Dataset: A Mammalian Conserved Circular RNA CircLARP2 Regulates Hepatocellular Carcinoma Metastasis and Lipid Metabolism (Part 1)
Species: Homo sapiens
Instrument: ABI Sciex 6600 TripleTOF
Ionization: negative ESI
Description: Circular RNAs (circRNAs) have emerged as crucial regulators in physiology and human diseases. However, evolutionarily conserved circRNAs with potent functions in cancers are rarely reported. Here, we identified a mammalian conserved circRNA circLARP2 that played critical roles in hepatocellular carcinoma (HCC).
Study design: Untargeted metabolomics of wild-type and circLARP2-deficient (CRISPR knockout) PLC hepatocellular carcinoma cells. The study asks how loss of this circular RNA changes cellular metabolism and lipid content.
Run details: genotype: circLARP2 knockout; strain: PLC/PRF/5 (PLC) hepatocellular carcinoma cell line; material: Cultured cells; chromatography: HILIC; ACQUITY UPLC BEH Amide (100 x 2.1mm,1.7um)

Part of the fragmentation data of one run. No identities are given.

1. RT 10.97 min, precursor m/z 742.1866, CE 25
strong (>30%): 281.2495
weak (<5%): 140.0114 478.2964

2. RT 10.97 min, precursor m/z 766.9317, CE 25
strong (>30%): 283.2651 303.2339
medium (5-30%): 259.2437 284.2684 304.2373 480.3114
weak (<5%): 140.0116 196.0377

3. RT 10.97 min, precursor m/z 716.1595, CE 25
strong (>30%): 253.2180 255.2336 281.2495
medium (5-30%): 283.2650
weak (<5%): 140.0114 196.0381 452.2808

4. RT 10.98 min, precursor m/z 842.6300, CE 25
strong (>30%): 283.2652 291.2340 305.2492 331.2677 332.2679 782.5875
medium (5-30%): 152.9959 269.2504 306.2520 333.2716

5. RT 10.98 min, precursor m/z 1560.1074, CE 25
strong (>30%): 283.2657 303.2338 329.2504
medium (5-30%): 259.2443 281.2512 301.9036 309.2813 480.3097 766.5453 792.5565

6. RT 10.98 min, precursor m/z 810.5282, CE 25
strong (>30%): 281.2495
medium (5-30%): 742.5422
weak (<5%): 140.0109 478.2976

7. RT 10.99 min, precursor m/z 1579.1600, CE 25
strong (>30%): 283.2646 303.2336
medium (5-30%): 281.2500 284.2697 301.8895 304.2376 329.2494 766.5438 767.5468 792.5555

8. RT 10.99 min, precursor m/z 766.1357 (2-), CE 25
strong (>30%): 283.2652 303.2339
medium (5-30%): 259.2438 480.3114
weak (<5%): 140.0111 196.0381

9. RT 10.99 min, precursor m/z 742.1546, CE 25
strong (>30%): 281.2495
weak (<5%): 478.2953

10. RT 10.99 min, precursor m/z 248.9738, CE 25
strong (>30%): 248.9739
weak (<5%): 223.9631

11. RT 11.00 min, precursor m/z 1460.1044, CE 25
strong (>30%): 281.2495
medium (5-30%): 253.2180 716.5272 742.5422
weak (<5%): 255.2336 478.2968

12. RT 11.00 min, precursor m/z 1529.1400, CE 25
strong (>30%): 281.2495
medium (5-30%): 282.2528 742.5430 743.5450
weak (<5%): 140.0115 253.2179 283.2627 478.2955

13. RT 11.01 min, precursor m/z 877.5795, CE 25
strong (>30%): 877.5844
medium (5-30%): 103.8997 152.9958 241.0129 281.2502 283.2663 295.2642 297.2823 419.2621 594.4135

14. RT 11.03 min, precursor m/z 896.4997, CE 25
strong (>30%): 298.0006 303.2340 564.2634 896.5018
medium (5-30%): 433.1930

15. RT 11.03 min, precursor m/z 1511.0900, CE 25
strong (>30%): 281.2497 283.2652 303.2341 304.2374 766.5423 767.5462
medium (5-30%): 282.2529 284.2680 742.5440 743.5449

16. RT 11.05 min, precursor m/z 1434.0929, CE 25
strong (>30%): 253.2181 255.2341 281.2494 716.5280
medium (5-30%): 140.0105 218.7751 247.1444 272.8118 283.2651 476.0177

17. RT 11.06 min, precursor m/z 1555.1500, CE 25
strong (>30%): 281.2495
medium (5-30%): 282.2528 742.5432 743.5454
weak (<5%): 478.2938 669.3820 735.8293

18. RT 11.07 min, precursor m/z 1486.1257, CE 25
strong (>30%): 281.2495 742.5427
weak (<5%): 478.2960

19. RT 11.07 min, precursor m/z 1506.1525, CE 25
strong (>30%): 255.2338 281.2495 702.5465 728.5626
medium (5-30%): 301.9524 446.3054 464.3183
weak (<5%): 282.2513 283.2672 762.5653

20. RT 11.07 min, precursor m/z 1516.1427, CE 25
strong (>30%): 281.2495
medium (5-30%): 742.5414
weak (<5%): 282.2518 478.2953

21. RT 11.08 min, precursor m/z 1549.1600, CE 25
strong (>30%): 255.2351 281.2495 729.5728
medium (5-30%): 132.3328 282.2540 419.7083 728.5648 745.5595 771.5762 1412.1586

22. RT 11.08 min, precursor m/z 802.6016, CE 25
strong (>30%): 279.2339 281.2494 293.2498 715.5290 742.5742
medium (5-30%): 152.9952 253.2175 283.2683 297.2792 433.2749

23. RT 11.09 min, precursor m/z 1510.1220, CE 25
strong (>30%): 281.2496 283.2653 303.2341 766.5412
medium (5-30%): 255.2328 259.2436 480.3146 742.5400
weak (<5%): 282.2527 704.5491

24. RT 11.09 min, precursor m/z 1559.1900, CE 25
strong (>30%): 281.2497 282.2528 728.5621 754.5776
medium (5-30%): 255.2335 301.9476 305.2509 729.5691 755.5795
weak (<5%): 464.3180

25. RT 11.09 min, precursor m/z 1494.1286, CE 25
strong (>30%): 331.2654 750.5487
medium (5-30%): 281.2499 305.2498 331.3102 436.2857
weak (<5%): 140.0118 173.1665 327.2362 742.5337

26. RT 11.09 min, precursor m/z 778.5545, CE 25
strong (>30%): 303.2339
medium (5-30%): 255.2336 259.2439 281.2492 492.3482
weak (<5%): 305.2498 331.2665 332.2679 718.5436 728.5662

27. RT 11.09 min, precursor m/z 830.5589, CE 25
strong (>30%): 281.2495 770.5733
medium (5-30%): 255.2338 279.2337 283.2657 307.2653
weak (<5%): 112.9850 168.0424 253.2183 506.3272

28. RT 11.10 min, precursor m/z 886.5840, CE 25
strong (>30%): 112.9848
weak (<5%): 89.8460 115.3194 210.0602

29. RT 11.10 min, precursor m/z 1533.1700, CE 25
strong (>30%): 281.2496 728.5631 729.5676
medium (5-30%): 255.2338 282.2531 464.3156
weak (<5%): 256.2376 446.3047 465.3199 788.5795

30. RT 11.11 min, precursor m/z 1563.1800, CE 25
strong (>30%): 281.2496 728.5634 729.5678 758.5714
medium (5-30%): 255.2332 267.2326 269.2493 282.2531 295.2656 759.5783
